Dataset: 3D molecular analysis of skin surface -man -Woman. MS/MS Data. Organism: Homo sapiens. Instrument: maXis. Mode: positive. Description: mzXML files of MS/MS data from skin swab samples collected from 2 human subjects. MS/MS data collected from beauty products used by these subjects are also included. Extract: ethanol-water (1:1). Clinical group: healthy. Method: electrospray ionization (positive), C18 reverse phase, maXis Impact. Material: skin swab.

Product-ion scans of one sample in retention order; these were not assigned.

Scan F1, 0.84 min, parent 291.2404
Medium [4-15%]	203.8924 / 273.8615 / 125.9321 / 198.9639 / 247.0745
Strong [15-50%]	273.2224 / 229.1153 / 249.9765 / 165.0515 / 91.9526 / 161.1326 / 194.0624 / 158.1130 / 251.0884 / 247.1121 / 274.9394 / 289.2879
Very strong [50-100%]	160.1341

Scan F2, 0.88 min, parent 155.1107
Very strong [50-100%]	112.0238 / 113.9636 / 138.0441 / 110.0735 / 117.9278 / 139.0396 / 128.0694 / 111.0570 / 113.0562 / 93.0455 / 136.9544

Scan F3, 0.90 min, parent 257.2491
Strong [15-50%]	197.0968 / 117.0907 / 130.0929 / 129.0893 / 145.0446 / 214.0671 / 133.1776 / 197.0731 / 214.9590 / 211.0410 / 191.0194 / 127.1499 / 173.1457 / 198.1311 / 141.9148 / 168.1854 / 237.0373 / 255.2618 / 97.1027 / 151.1522 / 199.1071
Very strong [50-100%]	257.2492

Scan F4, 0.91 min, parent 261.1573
Strong [15-50%]	245.0828 / 249.9608
Very strong [50-100%]	126.9861 / 130.0861 / 130.9706 / 207.0588 / 220.0216 / 132.0981 / 259.1620

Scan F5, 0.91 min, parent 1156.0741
Medium [4-15%]	1031.8300
Strong [15-50%]	353.1116 / 805.7515 / 1048.0858 / 943.9453 / 883.4442 / 760.8807 / 383.1086 / 923.0114 / 879.6213 / 1044.5388 / 877.8515 / 960.9946 / 706.9872 / 635.0284 / 998.6365 / 1026.5629 / 887.0264 / 940.4268 / 1021.1185
Very strong [50-100%]	235.0613 / 776.8888

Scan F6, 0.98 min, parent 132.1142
Medium [4-15%]	83.8834
Strong [15-50%]	112.0659
Very strong [50-100%]	110.0108 / 130.0463 / 130.0680 / 113.9785 / 98.0995 / 113.9466 / 110.9794

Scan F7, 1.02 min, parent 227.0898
Medium [4-15%]	107.0936
Strong [15-50%]	210.0477 / 157.9879 / 182.2333 / 225.1116 / 167.1057 / 180.0798
Very strong [50-100%]	118.0849 / 166.0655 / 183.1145 / 145.9293 / 184.1106 / 166.0885 / 199.0032 / 167.0337 / 185.7994 / 164.9134 / 211.1075 / 100.9544 / 189.0113 / 227.0874 / 155.9608

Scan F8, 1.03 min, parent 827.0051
Medium [4-15%]	393.1669
Strong [15-50%]	436.8489 / 712.1080 / 789.0223
Very strong [50-100%]	439.2188 / 562.4570 / 337.8981 / 742.9819 / 561.9144 / 292.9209 / 356.8911 / 227.0851 / 664.1299 / 686.0112 / 820.2549 / 256.9242 / 521.0771 / 525.9675 / 522.9004 / 737.9565 / 319.8983 / 469.9207

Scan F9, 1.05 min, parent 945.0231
Strong [15-50%]	75.9920 / 550.6776 / 563.8973 / 930.7056
Very strong [50-100%]	679.1221 / 829.0441 / 652.0054 / 834.5943 / 779.1645 / 867.1177 / 598.3967 / 733.7625 / 871.0954 / 926.0063 / 605.9122 / 936.7562 / 869.0175 / 426.9356 / 486.9879 / 753.7129 / 660.9027 / 359.2183

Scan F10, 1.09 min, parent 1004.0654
Medium [4-15%]	778.4258 / 863.5058 / 792.8168
Strong [15-50%]	722.9666 / 786.1516 / 156.0751 / 389.6608 / 499.4822 / 916.0713 / 396.2805 / 377.9300 / 821.0814 / 945.0359 / 757.5740 / 149.1039 / 944.9767 / 209.0826 / 698.8565 / 790.9351 / 666.9175
Very strong [50-100%]	943.9847

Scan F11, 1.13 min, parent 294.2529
Medium [4-15%]	100.0725 / 235.0470 / 253.9568 / 252.0481 / 196.9620 / 251.2336 / 285.0758 / 111.0088 / 161.1354 / 157.9930 / 251.0943 / 181.0800 / 183.0992 / 274.2108 / 142.1202 / 116.1130 / 133.9366 / 161.1049
Strong [15-50%]	127.8443 / 258.8482 / 133.1156
Very strong [50-100%]	160.1326

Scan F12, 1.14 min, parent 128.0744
Very strong [50-100%]	110.9785

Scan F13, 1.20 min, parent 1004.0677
Medium [4-15%]	394.7604 / 995.0795 / 442.3856 / 895.9623 / 218.9512 / 840.4106 / 536.8579 / 610.0534 / 545.2874 / 511.7608 / 954.6747 / 1001.3041 / 945.9988 / 493.7964 / 628.3506 / 902.7480 / 869.0053 / 948.6645 / 428.2523
Strong [15-50%]	944.9983 / 566.9682
Very strong [50-100%]	943.9960

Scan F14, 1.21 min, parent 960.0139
Strong [15-50%]	623.8641 / 899.1461 / 935.9580 / 710.1281
Very strong [50-100%]	734.0472 / 383.0967 / 888.9946 / 940.3651 / 782.0109 / 173.0775 / 611.8439 / 674.7983 / 815.9227 / 824.9747 / 842.4253 / 945.0271 / 755.0069 / 871.5473 / 958.0002 / 285.7883 / 502.5377 / 667.8683

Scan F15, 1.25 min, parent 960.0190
Strong [15-50%]	783.0244
Very strong [50-100%]	267.0964 / 960.0300 / 808.5840 / 568.9224 / 743.8662 / 825.3924 / 791.0303 / 678.7954 / 678.5155 / 449.8931 / 739.0109 / 762.3798 / 853.0059 / 939.9200 / 534.8680 / 845.4377 / 307.1739 / 548.9184 / 592.9617 / 815.0423 / 583.2372

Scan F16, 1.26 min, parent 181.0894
Strong [15-50%]	118.9565 / 123.0544 / 163.9768 / 104.9849 / 160.9634 / 145.9296 / 159.9701 / 141.0933 / 181.0905
Very strong [50-100%]	141.9591

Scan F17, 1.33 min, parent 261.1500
Very strong [50-100%]	132.1048 / 244.1458 / 217.0706 / 244.1022 / 222.9267 / 199.0676 / 223.0397 / 243.0028 / 219.0189 / 220.0805 / 193.0406 / 198.1113

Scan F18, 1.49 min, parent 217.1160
Strong [15-50%]	200.9024 / 214.0610
Very strong [50-100%]	174.9886 / 198.1084 / 141.0955 / 157.0635 / 176.9368 / 175.9930 / 199.0956 / 143.8390

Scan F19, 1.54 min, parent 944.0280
Medium [4-15%]	590.0211
Strong [15-50%]	393.0107 / 824.9345 / 839.2052 / 793.5280 / 789.0328 / 903.4236 / 824.7745
Very strong [50-100%]	484.8337 / 644.4858 / 765.9496 / 328.9119 / 189.0550 / 602.2532 / 737.9397 / 612.9026 / 620.1168 / 619.0072 / 886.6404 / 442.9801 / 542.8967 / 776.8270

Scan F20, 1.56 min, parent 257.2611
Strong [15-50%]	155.1665 / 195.1006
Very strong [50-100%]	153.2020 / 127.0758 / 124.0432 / 117.0972 / 163.1446 / 255.1250 / 167.9041 / 125.0915 / 199.9700 / 163.0302 / 153.1281 / 191.0248 / 239.1622 / 118.9804 / 231.2455 / 128.9830

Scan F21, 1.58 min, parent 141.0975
Medium [4-15%]	104.9889
Strong [15-50%]	110.9584
Very strong [50-100%]	97.9694 / 125.9856 / 97.9339 / 107.0915 / 125.0225

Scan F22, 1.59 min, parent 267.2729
Medium [4-15%]	227.0011
Strong [15-50%]	207.1389 / 219.0278 / 185.9838 / 245.1014 / 174.9809 / 239.1406 / 265.1031
Very strong [50-100%]	265.1509

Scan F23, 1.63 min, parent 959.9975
Medium [4-15%]	213.8532 / 583.5163
Strong [15-50%]	477.9703 / 782.7073 / 932.5950 / 758.1002 / 576.9012 / 855.1406
Very strong [50-100%]	644.3248 / 373.1212 / 639.1323 / 712.9793 / 718.0790 / 861.6650 / 901.3014 / 957.9803

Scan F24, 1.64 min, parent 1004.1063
Medium [4-15%]	613.9087 / 161.0316 / 77.9123 / 703.9534 / 800.9347 / 373.1135 / 945.6275 / 946.0131 / 801.2896 / 895.0103 / 944.0936 / 246.2838 / 746.7568 / 223.0993 / 944.1777 / 676.8527 / 945.9703 / 952.7089
Strong [15-50%]	944.9886
Very strong [50-100%]	943.9932

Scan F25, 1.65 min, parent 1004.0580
Medium [4-15%]	115.0582 / 273.0190 / 655.9138 / 945.9883 / 686.0267 / 392.7388 / 577.8478 / 399.1299 / 574.8474 / 679.4489 / 732.2424 / 446.8674 / 948.4443 / 934.5222 / 943.3643
Strong [15-50%]	944.9987 / 517.9790 / 745.4030 / 753.6517 / 868.5364 / 1001.9974
Very strong [50-100%]	943.9894

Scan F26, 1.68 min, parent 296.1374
Strong [15-50%]	161.1373 / 293.2718 / 168.0950 / 293.2445 / 160.1311 / 183.1451 / 162.1370 / 257.2479 / 213.0753 / 231.1093 / 247.9574 / 279.2292 / 107.0483 / 120.0835 / 142.1163
Very strong [50-100%]	278.0997 / 294.2479 / 217.0678 / 166.0868 / 281.2514 / 103.0506 / 123.0544

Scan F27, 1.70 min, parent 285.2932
Strong [15-50%]	251.1576 / 265.1420 / 199.1716 / 170.1524 / 238.8636 / 261.2387 / 247.2402
Very strong [50-100%]	113.0159 / 123.1162 / 151.1203 / 247.1713 / 225.1136 / 190.9670 / 239.1344 / 198.0161 / 227.0975 / 283.1803 / 97.0615 / 267.1776 / 164.9824 / 194.9838 / 125.1048

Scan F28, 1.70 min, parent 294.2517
Medium [4-15%]	124.0475 / 246.1368 / 136.0799 / 103.0526 / 278.1261 / 107.0482 / 102.0611 / 120.0800 / 112.0658 / 166.0825 / 278.1007 / 162.1319 / 119.0715 / 179.1089 / 226.8811 / 142.1258 / 292.1243 / 105.9126 / 220.1661
Strong [15-50%]	161.1381 / 142.0190
Very strong [50-100%]	160.1337

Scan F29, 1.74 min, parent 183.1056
Strong [15-50%]	134.0309 / 156.1397 / 143.9561 / 128.1008 / 183.1053 / 140.9893 / 159.9700 / 88.9339
Very strong [50-100%]	141.9589 / 181.0905

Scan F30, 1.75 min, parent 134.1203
Strong [15-50%]	113.9508
Very strong [50-100%]	116.1108 / 134.1185 / 98.0660

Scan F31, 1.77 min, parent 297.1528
Strong [15-50%]	281.2514 / 119.0216 / 124.0077 / 195.0370 / 281.1379 / 235.1048 / 236.1006 / 279.2491 / 113.0667 / 160.1312 / 211.0700 / 169.0562 / 262.0919 / 277.7812
Very strong [50-100%]	257.2488 / 279.1320 / 166.0879 / 120.0807 / 167.0950 / 164.9952 / 169.0812 / 117.0886

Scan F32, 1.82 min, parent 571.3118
Medium [4-15%]	159.1507 / 390.9622 / 192.8916 / 211.0818 / 169.0563 / 392.9322 / 300.0896 / 501.3611 / 519.0033 / 306.2783 / 509.0232 / 237.0312 / 170.0695
Strong [15-50%]	298.1486 / 252.1238 / 192.1350 / 540.0400 / 262.9981 / 151.0494 / 295.1216 / 481.0251
Very strong [50-100%]	297.1450

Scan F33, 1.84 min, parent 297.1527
Strong [15-50%]	237.0956 / 252.1249 / 280.1237 / 103.0527 / 195.0422 / 169.0537 / 166.0905 / 295.1118 / 121.0779 / 281.1080 / 167.0724 / 235.1659 / 281.2482 / 117.0154 / 236.9577
Very strong [50-100%]	279.1340 / 258.2530 / 120.0776 / 257.2570 / 123.0523 / 80.9486 / 262.1013

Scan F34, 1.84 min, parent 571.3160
Medium [4-15%]	269.0320 / 283.0362 / 527.0134 / 295.1220 / 97.9911 / 211.0758 / 169.0537 / 257.8118 / 298.1430 / 449.0700 / 248.9707 / 401.1404 / 396.1143 / 290.9014 / 405.1602 / 272.8810 / 298.9118 / 234.0168 / 371.2362 / 249.0775
Strong [15-50%]	152.0343
Very strong [50-100%]	297.1408

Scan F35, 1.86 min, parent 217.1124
Medium [4-15%]	135.1392
Strong [15-50%]	174.9941 / 100.9944 / 147.1180 / 195.9438 / 183.0886 / 190.9974 / 170.0020 / 200.0799 / 148.0875 / 181.0880 / 203.0352
Very strong [50-100%]	144.0812 / 155.0600 / 175.0571 / 140.9161 / 145.0878

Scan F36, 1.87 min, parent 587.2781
Strong [15-50%]	325.9450 / 354.1146 / 482.1169
Very strong [50-100%]	329.1190 / 450.1888 / 246.0559 / 275.0154 / 336.1556 / 470.8531 / 470.3350 / 311.0648 / 539.0693 / 185.0266 / 351.9123 / 314.9942 / 453.2299 / 397.1050 / 583.1799 / 286.1015 / 437.9811 / 516.9471 / 347.1018

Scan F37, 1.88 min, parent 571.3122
Medium [4-15%]	151.0455 / 279.1295 / 212.1062 / 296.9812 / 526.5198 / 123.0500 / 231.9814 / 296.1450 / 191.0414 / 278.0898 / 277.7513 / 555.2074 / 275.1539 / 276.8566 / 451.9469 / 139.0372 / 229.0808 / 485.2154 / 298.0247 / 299.1550
Strong [15-50%]	298.1412
Very strong [50-100%]	297.1429

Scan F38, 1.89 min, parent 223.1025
Strong [15-50%]	198.2235 / 162.0306
Very strong [50-100%]	209.0912 / 179.0797 / 202.0665 / 136.9147 / 116.9680 / 170.0620 / 204.9451 / 100.9363 / 179.1063

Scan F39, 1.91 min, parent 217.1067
Strong [15-50%]	155.0624 / 157.1385 / 184.1106 / 173.1038 / 178.1860 / 193.0906 / 115.0496 / 209.8084 / 105.0706 / 128.9831 / 118.0618 / 181.0880 / 174.9888
Very strong [50-100%]	144.0845 / 145.0812 / 183.1039 / 143.0788

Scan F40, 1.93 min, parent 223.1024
Medium [4-15%]	204.9737 / 180.7802
Strong [15-50%]	185.0271 / 142.9789 / 187.9213 / 128.9469 / 163.1268 / 124.0099 / 207.1075 / 221.0820 / 203.0210 / 100.9284 / 183.1344 / 182.9459 / 141.9622 / 155.0302 / 108.1217 / 201.2131 / 200.9224
Very strong [50-100%]	193.0667

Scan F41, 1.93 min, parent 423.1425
Strong [15-50%]	275.0681 / 366.0549 / 147.0432 / 119.0520 / 223.0950 / 115.0774 / 189.0250 / 329.0766 / 336.0971 / 232.0088 / 380.2282 / 250.0898 / 297.1390 / 421.1739 / 421.2719 / 247.0933 / 336.1884 / 292.0919 / 337.1889 / 287.0077 / 221.0767
Very strong [50-100%]	291.0844

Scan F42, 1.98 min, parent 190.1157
Medium [4-15%]	145.1141 / 95.0836 / 188.1204 / 144.1783
Strong [15-50%]	149.9577 / 171.0987 / 136.1496 / 118.0869 / 176.8920 / 137.9739 / 147.0311 / 181.9835 / 144.9823 / 137.0195
Very strong [50-100%]	144.1007 / 144.9535

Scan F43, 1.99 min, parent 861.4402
Strong [15-50%]	585.5898 / 319.1293 / 183.0459 / 202.0834 / 243.0681 / 298.0109 / 227.0251 / 227.0851 / 593.2867 / 166.0193 / 209.0250 / 251.0757 / 397.1326 / 513.1937 / 286.0711 / 571.3030 / 181.9862 / 711.0143 / 438.9811 / 588.2663
Very strong [50-100%]	587.2500 / 589.2700

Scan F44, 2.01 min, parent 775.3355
Strong [15-50%]	502.1728 / 183.0401 / 272.0497 / 514.9398 / 503.1729 / 647.1665 / 504.5742 / 614.3473 / 641.5844 / 608.0351 / 373.1094 / 280.1477 / 295.0124 / 587.2632 / 620.2559 / 343.0721 / 169.0562 / 293.1184 / 371.9533 / 396.1298
Very strong [50-100%]	297.1468 / 501.1555

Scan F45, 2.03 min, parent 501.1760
Strong [15-50%]	327.0561 / 137.0661 / 259.9699 / 202.0580 / 269.0972 / 302.0786
Very strong [50-100%]	299.1458 / 291.1151 / 390.9740 / 229.9974 / 297.1419 / 314.0165 / 255.1139 / 203.0692 / 217.0766 / 431.0080 / 211.0959 / 383.9699 / 444.3051 / 190.9176 / 292.9414 / 381.0469

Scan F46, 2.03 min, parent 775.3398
Strong [15-50%]	500.8309 / 279.1461 / 293.0504 / 253.0885 / 323.0090 / 188.1096 / 504.2839 / 561.0938 / 686.3083 / 311.1033 / 591.2621 / 351.9645 / 327.1208 / 431.1195 / 502.1626 / 336.0315 / 381.2379 / 513.1712 / 193.0463 / 329.1179 / 302.9266
Very strong [50-100%]	501.1533

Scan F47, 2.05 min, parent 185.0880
Strong [15-50%]	95.0157 / 183.1008 / 125.9834 / 153.0535 / 110.0358 / 125.0982 / 99.0478 / 125.0589 / 141.0862 / 183.0670 / 137.0940 / 123.0787 / 167.1005 / 143.9537 / 154.0702 / 171.0648
Very strong [50-100%]	165.0980 / 105.0746 / 168.9837 / 141.9581 / 142.9622

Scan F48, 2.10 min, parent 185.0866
Strong [15-50%]	126.0706 / 166.0604 / 183.0590 / 127.0961 / 144.0278 / 139.0396 / 156.9864 / 155.0327 / 153.0598 / 154.0589 / 123.0787 / 162.9998 / 121.0953 / 183.0985 / 97.9734 / 125.0582 / 102.9355 / 105.9352 / 145.9302 / 141.9670 / 137.0498
Very strong [50-100%]	185.0851

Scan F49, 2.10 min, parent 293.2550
Medium [4-15%]	274.0822
Strong [15-50%]	207.0637 / 291.0812 / 119.0521 / 249.0775 / 203.0749 / 139.0400 / 127.0377 / 220.2726 / 276.0824 / 291.2273 / 257.1125 / 142.1211 / 123.0434 / 130.0680 / 137.0824 / 194.9951 / 198.9920 / 195.9884 / 223.0101 / 273.2131
Very strong [50-100%]	160.1318

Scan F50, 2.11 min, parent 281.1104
Strong [15-50%]	155.0401
Very strong [50-100%]	268.0666 / 181.0612 / 259.0691 / 162.0217 / 97.0635 / 229.1290 / 109.1027 / 130.0680 / 219.1045 / 175.1468 / 253.0125 / 265.2459 / 262.1113 / 190.9589 / 182.8706 / 149.1331 / 269.1723 / 102.9699 / 249.1465 / 252.0859 / 163.0201

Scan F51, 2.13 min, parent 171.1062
Very strong [50-100%]	125.0648 / 150.0580 / 148.9751 / 169.0473 / 151.0714 / 130.0135 / 128.9853 / 141.0531 / 154.9682 / 121.9443

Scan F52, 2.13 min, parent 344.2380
Medium [4-15%]	259.0690 / 95.0138 / 96.0193 / 255.9840 / 139.0398 / 331.1971 / 164.0788 / 172.1102 / 188.0795 / 282.1164 / 120.9442 / 330.1946 / 119.9221 / 155.0351
Strong [15-50%]	327.1991 / 153.0582 / 125.0588 / 229.1259 / 223.0695 / 154.0683 / 137.0358
Very strong [50-100%]	185.0809

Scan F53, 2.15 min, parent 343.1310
Strong [15-50%]	133.0861 / 211.1421 / 249.1433 / 139.0395 / 173.1325 / 193.9903 / 224.0097 / 250.1054 / 301.0693 / 316.1641 / 95.0894 / 341.1619 / 128.9604 / 171.0232 / 295.0808 / 327.2323 / 341.2609 / 281.0111
Very strong [50-100%]	327.1982 / 221.1476 / 180.0503 / 163.0742

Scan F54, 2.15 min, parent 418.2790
Strong [15-50%]	177.0720 / 365.6929 / 138.0627 / 210.8820 / 395.1244 / 249.8914 / 342.9946 / 267.0443 / 149.0285 / 358.1516 / 228.1239 / 205.0875 / 219.0632 / 129.1006 / 193.0850 / 399.1418
Very strong [50-100%]	401.2328 / 223.0992 / 339.1906 / 95.0855 / 326.7069 / 125.0982

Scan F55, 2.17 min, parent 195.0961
Strong [15-50%]	179.0345 / 145.0447
Very strong [50-100%]	148.0537 / 193.1764 / 151.0313 / 193.0852 / 78.8991 / 135.9687 / 119.0499 / 175.9722 / 125.0627 / 140.0764 / 153.9667

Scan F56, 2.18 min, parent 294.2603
Medium [4-15%]	224.1082
Strong [15-50%]	161.1363 / 162.0220 / 107.0731 / 131.0046 / 256.0447 / 179.0455 / 144.0828 / 176.9954 / 212.1267 / 169.9061 / 157.0888 / 217.1149 / 144.0064 / 235.1446 / 274.0197 / 162.1346 / 275.0815 / 292.1247 / 97.1008 / 250.1591
Very strong [50-100%]	160.1324

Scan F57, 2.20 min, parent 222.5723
Medium [4-15%]	133.8308
Strong [15-50%]	221.0356 / 205.0822 / 204.0178 / 174.0610 / 183.9624
Very strong [50-100%]	141.9577 / 175.0338 / 196.0388 / 168.0437 / 179.0667 / 147.1158 / 144.0949 / 193.0521 / 132.9941 / 161.0950

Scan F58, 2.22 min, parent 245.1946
Strong [15-50%]	168.0539 / 193.1239 / 179.1012
Very strong [50-100%]	100.9804 / 226.1417 / 192.1378 / 203.0495 / 183.0941 / 129.0714 / 243.1170 / 188.0906 / 172.0790 / 109.0653 / 171.1327 / 157.0663 / 197.1258 / 123.1119 / 169.0822 / 211.1424 / 101.0244

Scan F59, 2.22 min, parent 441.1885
Very strong [50-100%]	298.0318 / 376.6586 / 319.0941 / 184.0297 / 425.0917 / 232.1211 / 363.1330 / 381.9762 / 349.0884 / 239.1593 / 252.1998 / 402.0219 / 120.0792 / 275.1046 / 343.1904 / 395.1622 / 411.1750 / 382.8713 / 324.1154 / 293.0268 / 370.0754 / 307.0905

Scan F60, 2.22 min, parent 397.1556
Strong [15-50%]	328.0720 / 355.1191
Very strong [50-100%]	287.0112 / 373.0868 / 266.9926 / 330.0431 / 382.1941 / 358.1520 / 179.0745 / 289.1256 / 364.4387 / 367.7476 / 145.8704 / 168.0771 / 302.9961 / 327.2075 / 381.2182 / 395.1294 / 223.0876 / 251.0949 / 147.0457 / 146.0627
